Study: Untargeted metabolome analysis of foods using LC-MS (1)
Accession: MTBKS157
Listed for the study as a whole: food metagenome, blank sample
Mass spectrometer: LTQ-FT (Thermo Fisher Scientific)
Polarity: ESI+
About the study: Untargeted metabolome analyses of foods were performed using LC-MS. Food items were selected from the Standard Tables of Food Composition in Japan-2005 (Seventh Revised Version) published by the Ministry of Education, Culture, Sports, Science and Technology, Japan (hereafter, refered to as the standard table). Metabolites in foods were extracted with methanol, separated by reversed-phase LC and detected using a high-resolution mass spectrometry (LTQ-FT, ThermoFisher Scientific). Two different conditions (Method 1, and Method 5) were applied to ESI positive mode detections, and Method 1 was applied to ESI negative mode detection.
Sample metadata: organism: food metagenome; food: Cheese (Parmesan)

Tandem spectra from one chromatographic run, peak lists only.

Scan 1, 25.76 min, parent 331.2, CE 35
166.0;100 313.2;82 242.1;56 314.0;22 299.6;18 246.1;15 309.5;12 173.0;8 131.2;8 164.9;6

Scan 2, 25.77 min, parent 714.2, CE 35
549.1;100 550.1;2 340.0;2 630.6;2 384.2;1 695.9;1

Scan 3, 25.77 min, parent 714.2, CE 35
549.1;100 550.1;6

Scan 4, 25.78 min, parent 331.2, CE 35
166.1;100 322.5;14 313.1;11 242.0;8 321.6;6 217.4;5 119.9;4 314.0;4 210.9;4 214.2;3

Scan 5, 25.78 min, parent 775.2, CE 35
610.1;100 592.1;57 693.4;18 549.2;17 642.4;11 692.1;10 427.2;8 502.9;8 612.1;7 640.0;7

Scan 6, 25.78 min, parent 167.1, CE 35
121.0;100 120.0;14 150.0;11 148.9;2

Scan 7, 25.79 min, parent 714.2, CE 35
549.0;100 340.1;3 547.1;1

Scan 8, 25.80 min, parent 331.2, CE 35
166.0;100 312.4;8 120.0;6 313.4;5 246.2;2 211.3;2 242.1;2 202.0;2 201.2;1 261.2;1

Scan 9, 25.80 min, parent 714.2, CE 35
549.1;100 550.2;35 340.1;2 587.6;1

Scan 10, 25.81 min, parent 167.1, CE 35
121.0;100 120.1;15 150.0;10 148.9;2

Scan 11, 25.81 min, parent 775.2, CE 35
610.0;100 591.9;69 383.2;15 304.0;11 690.8;11 549.3;11 661.8;10 232.1;8 648.3;8

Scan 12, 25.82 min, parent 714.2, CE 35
549.0;100 547.0;2 340.1;2

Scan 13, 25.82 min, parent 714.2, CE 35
549.1;100 550.1;14

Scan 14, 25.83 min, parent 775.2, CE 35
610.2;100 591.9;67 609.4;43 757.7;24 429.0;14 757.1;14 692.0;14 756.5;14 585.3;12 527.0;10

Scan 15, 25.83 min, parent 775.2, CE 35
611.2;100 593.1;85 557.6;46 693.6;42 532.0;34 550.3;26 647.5;19 549.2;17 573.3;14 333.1;13

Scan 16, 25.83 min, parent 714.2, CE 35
550.2;100 551.1;75 549.2;33 633.1;6 341.1;5 486.4;4 490.2;4 633.8;3 696.3;3 655.9;1

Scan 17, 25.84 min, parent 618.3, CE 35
453.1;100 600.5;47 599.9;16 435.2;12 470.7;10 572.3;8 534.9;8 227.3;5

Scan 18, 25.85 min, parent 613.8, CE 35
448.2;100 447.2;73 430.2;30 531.1;25 498.6;23 484.5;21 596.1;20 449.3;20 453.3;19 524.4;17

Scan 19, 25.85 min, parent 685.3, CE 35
520.2;100 520.9;1

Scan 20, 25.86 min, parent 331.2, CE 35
314.3;100 227.1;88 242.9;35 288.4;31 166.2;28 167.1;21 315.2;20 297.3;18 296.3;16 290.4;14

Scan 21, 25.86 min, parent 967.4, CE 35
802.3;100 801.5;52 850.7;49 895.2;40 869.4;32 820.2;32 638.4;19 508.2;10 949.3;10

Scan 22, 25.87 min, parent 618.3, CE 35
526.6;100 453.2;68 582.5;35 505.2;34 240.0;32 452.3;22 267.2;10 407.1;7

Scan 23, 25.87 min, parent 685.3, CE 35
520.3;100 653.1;1

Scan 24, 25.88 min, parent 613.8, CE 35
448.2;100 446.7;45 449.0;39 429.4;20 550.5;16 451.7;14 577.3;12 531.2;11 596.7;10 562.3;10

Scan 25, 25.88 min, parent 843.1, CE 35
677.4;100 715.2;35 796.4;34 617.1;34 548.5;30 760.8;25 647.5;21 512.1;20 616.5;8 742.7;7

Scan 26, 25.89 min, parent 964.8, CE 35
799.1;100 883.2;66 702.1;39 590.8;24 755.0;18 472.5;15 873.1;14 693.9;14 506.4;12 658.3;12

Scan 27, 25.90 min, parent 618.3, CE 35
453.2;100 452.2;24 606.2;22 535.7;22 535.0;20 600.3;18 343.4;17 520.3;13 353.1;12 572.4;11

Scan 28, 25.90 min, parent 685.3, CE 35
520.2;100

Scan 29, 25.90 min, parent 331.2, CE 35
166.1;100 167.1;52 226.9;35 314.2;25 269.3;6 315.3;4 121.0;4 207.1;4 271.3;3 243.2;3

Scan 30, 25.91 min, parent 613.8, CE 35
448.1;100 449.2;33 447.1;23 453.2;21 596.3;15 531.1;15 446.4;13 595.2;12 324.2;10 529.5;8

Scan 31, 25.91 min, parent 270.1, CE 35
156.1;100 224.1;52 252.0;48 110.0;6 166.1;3

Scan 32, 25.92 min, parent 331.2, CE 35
166.0;100 167.1;74 227.1;12 314.1;9 119.9;7 261.3;3 288.5;2 316.7;2 148.0;1 160.8;1

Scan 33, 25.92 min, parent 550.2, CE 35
385.1;100 384.3;3 340.0;2

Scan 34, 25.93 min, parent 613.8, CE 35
595.0;100 448.1;99 449.3;54 596.5;50 447.2;45 430.1;43 603.4;34 446.4;32 342.3;25 384.9;21

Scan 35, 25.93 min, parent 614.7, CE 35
449.2;100 531.6;51 532.5;10 274.9;10 570.4;10 247.4;10 461.3;9 486.3;8 579.4;8 376.2;7

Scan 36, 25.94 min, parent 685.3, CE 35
521.3;100 520.3;58 668.1;1

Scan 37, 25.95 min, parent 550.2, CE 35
385.1;100 340.1;4

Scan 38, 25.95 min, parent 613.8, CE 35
448.2;100 530.9;93 595.8;38 387.2;27 449.3;17 335.5;16 352.7;16 446.0;15 594.9;14 533.3;12

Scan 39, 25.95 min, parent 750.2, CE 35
585.2;100 667.4;31 582.3;22 344.2;18 584.1;15 506.3;14 469.9;11 624.3;10 678.1;7 731.3;7

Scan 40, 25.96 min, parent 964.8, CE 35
798.9;100 881.1;34 881.8;29 876.0;18 946.2;18 694.1;17 901.6;17 754.9;16 356.4;15 739.7;12

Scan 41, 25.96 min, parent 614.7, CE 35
449.1;100 605.2;38 531.7;38 448.1;36 437.7;24 388.4;17 500.4;14 382.3;10 596.4;9 482.1;8

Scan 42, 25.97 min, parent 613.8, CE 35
448.3;100 447.2;38 531.2;34 595.0;30 446.0;25 590.5;23 449.5;16 429.1;15 593.3;13 272.4;10

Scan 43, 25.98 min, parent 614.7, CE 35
449.3;100 448.4;44 596.0;39 388.3;35 357.5;16 551.5;13 442.3;12 541.9;12 377.3;12 531.7;11

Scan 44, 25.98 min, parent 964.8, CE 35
799.2;100 720.1;34 927.7;22 946.0;16 881.5;14 755.1;13 738.4;13 721.4;11 698.5;11 926.3;9

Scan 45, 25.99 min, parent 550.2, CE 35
385.2;100 341.0;4 340.1;4 166.1;2 294.0;1

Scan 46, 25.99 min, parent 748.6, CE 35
583.2;100 522.2;88 629.1;58 633.5;31 665.3;30 565.3;22 569.3;20 704.3;20 730.4;16 459.1;16

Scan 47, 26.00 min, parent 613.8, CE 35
447.1;100 595.3;62 531.0;49 449.1;38 448.3;34 478.9;32 606.2;27 482.3;20 590.1;16 597.2;16

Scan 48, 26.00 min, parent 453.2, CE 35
227.1;100 209.1;9 181.1;4 435.0;3

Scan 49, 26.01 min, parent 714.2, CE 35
550.2;100 551.2;86 549.1;38 633.3;12 532.4;5 490.0;5 651.6;4 643.2;4 639.2;3 340.1;2

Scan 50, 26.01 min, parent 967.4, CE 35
884.0;100 802.2;54 801.4;49 899.1;47 921.3;45 861.3;37 430.5;24 668.4;21 931.3;19 638.0;18

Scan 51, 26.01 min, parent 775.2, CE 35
611.1;100 610.3;87 589.3;26 757.5;24 553.5;24 550.6;23 641.6;23 501.4;23 694.1;21 572.9;20

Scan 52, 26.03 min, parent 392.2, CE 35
227.1;100 166.0;55 120.0;7 209.1;3

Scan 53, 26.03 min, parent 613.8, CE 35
448.1;100 594.9;42 531.0;41 449.1;23 446.3;20 578.1;17 382.4;14 429.8;13 387.1;11 549.2;9

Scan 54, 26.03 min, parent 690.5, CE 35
525.2;100 654.2;85 607.2;78 608.1;44 662.5;20 646.1;19 540.5;18 644.3;18 590.8;17 523.9;16

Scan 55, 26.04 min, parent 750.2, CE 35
666.9;100 636.6;64 505.8;61 585.4;59 669.1;50 732.3;47 667.6;46 567.0;40 706.2;33 540.6;28

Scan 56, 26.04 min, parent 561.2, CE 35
340.2;100 543.3;73 460.3;37 489.3;25 471.3;17 396.1;8 453.1;5 244.1;4 267.9;4 250.2;3

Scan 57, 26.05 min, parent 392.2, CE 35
227.2;100 166.0;55 120.0;8 209.0;3

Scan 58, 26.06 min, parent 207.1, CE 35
151.0;100 133.0;92 189.1;36 161.1;34 122.8;33 144.9;24 197.6;13 162.9;12 190.1;12 179.2;10

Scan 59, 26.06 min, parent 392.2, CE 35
228.1;100 227.1;96 166.0;55 167.1;45 120.0;10 121.0;5 209.1;2

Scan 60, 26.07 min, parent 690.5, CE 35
525.1;100 607.2;46 654.1;35 526.0;10 464.1;9 646.4;8 645.8;7 524.2;7 626.5;6 608.3;6

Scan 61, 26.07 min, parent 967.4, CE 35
639.1;100 383.6;82 884.2;75 907.4;33 774.1;31 729.2;23

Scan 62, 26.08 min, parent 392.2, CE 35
227.1;100 166.1;52 120.0;7 209.1;3

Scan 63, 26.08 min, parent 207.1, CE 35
150.9;100 188.9;85 161.1;80 178.9;64 92.5;29 145.0;28 135.9;26 184.2;26 159.9;26 189.9;21

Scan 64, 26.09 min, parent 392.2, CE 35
228.1;100 227.1;83 166.0;46 167.0;44 120.1;6 121.0;4 209.1;3 210.1;2

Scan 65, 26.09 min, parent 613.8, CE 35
448.1;100 531.0;29 447.0;23 449.2;14 430.4;14 570.1;13 596.3;11 594.9;10 344.3;9 428.6;8

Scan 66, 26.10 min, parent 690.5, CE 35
525.1;100 607.4;50 654.1;19 526.4;11 672.2;11 577.6;10 646.4;10 464.2;8 666.9;7 600.8;6

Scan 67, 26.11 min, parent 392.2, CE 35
228.1;100 227.1;88 166.0;52 167.1;42 120.1;12 121.1;7 210.1;2 209.3;2 229.5;1

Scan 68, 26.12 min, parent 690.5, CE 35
525.2;100 654.2;65 607.5;48 464.2;23 646.1;10 526.2;9 601.7;9 506.2;7 626.7;7 600.5;7

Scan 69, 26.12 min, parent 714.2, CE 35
550.1;100 551.2;77 549.0;29 490.2;5 633.2;4 640.8;4 568.6;2 341.5;2 484.2;2 487.4;1

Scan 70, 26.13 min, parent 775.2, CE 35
693.6;100 757.7;80 759.9;66 611.2;61 504.1;52 592.0;46 674.2;30 549.3;25 592.8;24 629.9;23

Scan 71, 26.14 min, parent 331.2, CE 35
166.0;100 120.1;5 313.3;5 242.1;2 287.2;1

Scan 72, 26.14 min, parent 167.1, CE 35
121.0;100 120.1;14 149.9;10 148.8;2

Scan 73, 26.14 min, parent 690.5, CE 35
525.2;100 526.3;65 607.2;53 464.2;45 654.1;44 646.4;41 588.2;33 589.7;26 592.4;24 482.2;21

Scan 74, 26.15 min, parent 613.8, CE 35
448.0;100 447.0;33 449.0;22 531.3;19 595.0;18 430.4;18 373.7;13 356.3;10 596.3;10 583.1;9

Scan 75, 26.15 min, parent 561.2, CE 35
340.2;100 543.2;85 460.3;28 489.3;23 471.2;14 396.2;7 358.3;7 244.2;5 395.2;4 268.2;4

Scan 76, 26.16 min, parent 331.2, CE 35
166.1;100 119.9;4 313.3;2

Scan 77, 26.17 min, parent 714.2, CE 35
549.0;100 340.1;3 631.1;2 307.2;1 487.5;1

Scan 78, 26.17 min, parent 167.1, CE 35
121.0;100 120.0;14 149.9;10 148.8;1

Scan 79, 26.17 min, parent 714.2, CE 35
550.2;100 549.2;54 632.7;7 341.4;5 586.3;2

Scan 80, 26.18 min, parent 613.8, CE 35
448.2;100 595.3;48 531.0;46 447.2;38 430.3;23 449.1;20 467.1;15 446.2;13 603.9;10 365.2;8

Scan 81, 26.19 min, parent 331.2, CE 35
166.1;100 120.0;5 149.0;1 313.3;1

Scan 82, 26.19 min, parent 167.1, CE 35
121.0;100 120.1;16 150.0;12 148.8;2

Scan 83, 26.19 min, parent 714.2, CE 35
549.1;100 548.5;18 695.4;2 487.5;2 340.1;1

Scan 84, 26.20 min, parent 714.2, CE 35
549.0;100 550.2;73 697.3;6 696.6;4 471.9;3 577.4;3 355.5;2 533.8;2 387.1;2 569.5;2

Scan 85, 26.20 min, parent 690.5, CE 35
608.1;100 681.5;90 654.3;84 589.0;58 525.1;49 674.6;46 526.0;42 652.2;38 527.2;28 586.0;27

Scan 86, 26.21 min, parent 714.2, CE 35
549.1;100 548.1;2 630.1;2 618.2;2 339.8;2

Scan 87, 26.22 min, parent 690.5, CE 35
435.2;100 526.3;77 460.4;70 585.2;49 607.4;45 468.8;41 615.6;27 646.2;24 463.1;23 524.9;21

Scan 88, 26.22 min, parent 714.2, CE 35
549.1;100 550.1;77 697.5;3 631.9;3 470.3;2 340.4;2 604.5;2 609.0;2 478.5;1 610.4;1

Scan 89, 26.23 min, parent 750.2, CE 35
562.1;100 732.1;90 584.5;64 652.5;50 697.2;41 704.2;37 541.3;31 547.3;27 676.7;27 566.9;23

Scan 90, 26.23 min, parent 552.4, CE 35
387.2;100 386.3;21 385.5;14 536.2;11 424.3;5 535.1;4 469.5;3 326.4;3 533.9;2 388.3;2

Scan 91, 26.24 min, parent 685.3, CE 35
520.3;100

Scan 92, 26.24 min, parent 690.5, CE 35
524.9;100 653.8;39 673.7;36 607.5;33 672.2;30 654.5;25 525.5;23 464.9;18 255.3;17 482.3;17

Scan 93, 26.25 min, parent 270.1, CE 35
156.0;100 224.1;49 252.1;46 109.9;8 165.9;2

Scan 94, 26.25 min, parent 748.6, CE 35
583.1;100 599.0;38 582.2;21 637.8;20 730.6;19 590.6;15 629.9;12 522.3;11 620.1;11 665.5;9

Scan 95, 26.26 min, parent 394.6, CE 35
229.1;100 166.1;67 228.1;66 227.2;52 167.0;30 168.0;23 120.0;7 121.0;5 211.1;4 209.1;4

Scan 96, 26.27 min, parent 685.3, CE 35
520.3;100 570.4;2 552.4;1

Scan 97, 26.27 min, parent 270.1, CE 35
156.0;100 224.1;54 252.1;52 110.0;7 166.1;2

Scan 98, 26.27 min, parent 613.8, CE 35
448.0;100 531.1;47 446.9;36 430.3;27 538.8;20 596.2;19 318.4;15 224.9;15 595.3;14 388.0;13

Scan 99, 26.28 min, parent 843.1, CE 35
678.2;100 677.2;57 560.0;17 585.7;12 810.6;11 411.1;9 634.4;8

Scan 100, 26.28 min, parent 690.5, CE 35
525.2;100 672.4;30 507.6;19 358.3;15 463.2;11 642.9;9 673.2;7

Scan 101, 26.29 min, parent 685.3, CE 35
520.3;100 570.5;2 602.5;2

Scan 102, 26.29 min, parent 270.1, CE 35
156.1;100 224.1;52 252.1;47 110.0;5 166.1;2

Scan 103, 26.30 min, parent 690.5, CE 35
654.2;100 434.3;39 504.3;37 525.2;23 592.6;18 554.2;14 438.2;11

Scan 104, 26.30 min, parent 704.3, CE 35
359.5;100 686.3;25 440.6;22 472.4;18 687.4;14 564.0;8 539.1;8

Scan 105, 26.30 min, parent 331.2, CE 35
166.0;100 167.1;62 227.0;12 120.1;4 121.1;3 217.0;2 314.3;2 243.2;2 297.5;2 154.6;1

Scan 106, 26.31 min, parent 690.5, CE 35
654.3;100 525.1;95 607.3;45 608.2;36 526.1;21 524.1;17 672.8;15 592.3;14 464.2;11 627.1;11

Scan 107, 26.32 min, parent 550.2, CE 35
385.1;100 385.9;1

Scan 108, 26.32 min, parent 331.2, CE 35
166.1;100 167.0;49 227.0;24 314.1;13 243.1;5 288.2;5 120.1;4 184.4;3 199.0;3 121.2;2

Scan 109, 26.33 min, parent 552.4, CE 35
387.1;100 536.3;28 386.3;25 385.2;10 535.3;9 424.4;8 423.7;4 534.4;3 406.3;3 437.1;3

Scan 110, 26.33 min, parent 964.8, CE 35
799.4;100 947.5;54 702.8;51 641.6;46 721.5;42 817.2;42 928.0;40 542.6;37 800.5;35 755.7;32

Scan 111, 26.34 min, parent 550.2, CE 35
385.2;100 384.2;4 340.1;3 341.2;1

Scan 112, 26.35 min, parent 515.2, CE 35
302.2;100 498.4;3 497.2;2 205.2;1

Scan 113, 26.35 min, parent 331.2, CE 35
166.1;100 167.0;48 227.1;19 314.1;6 120.0;4 243.3;2 269.3;2 271.9;1 288.1;1 319.2;1

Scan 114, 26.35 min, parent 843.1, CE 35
677.3;100 678.2;39 825.8;28 759.8;19 806.0;18 822.4;16 648.3;16 781.0;12 560.0;12 617.0;12

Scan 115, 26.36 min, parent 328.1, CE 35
310.2;100 292.1;1

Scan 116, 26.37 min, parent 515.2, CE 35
302.2;100 205.1;1

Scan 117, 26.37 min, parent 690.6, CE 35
525.2;100 654.4;19 497.4;18 502.4;15 542.6;12 523.2;10 607.9;8

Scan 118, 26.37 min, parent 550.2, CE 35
385.1;100 384.2;5 340.1;3 294.2;2 341.1;1
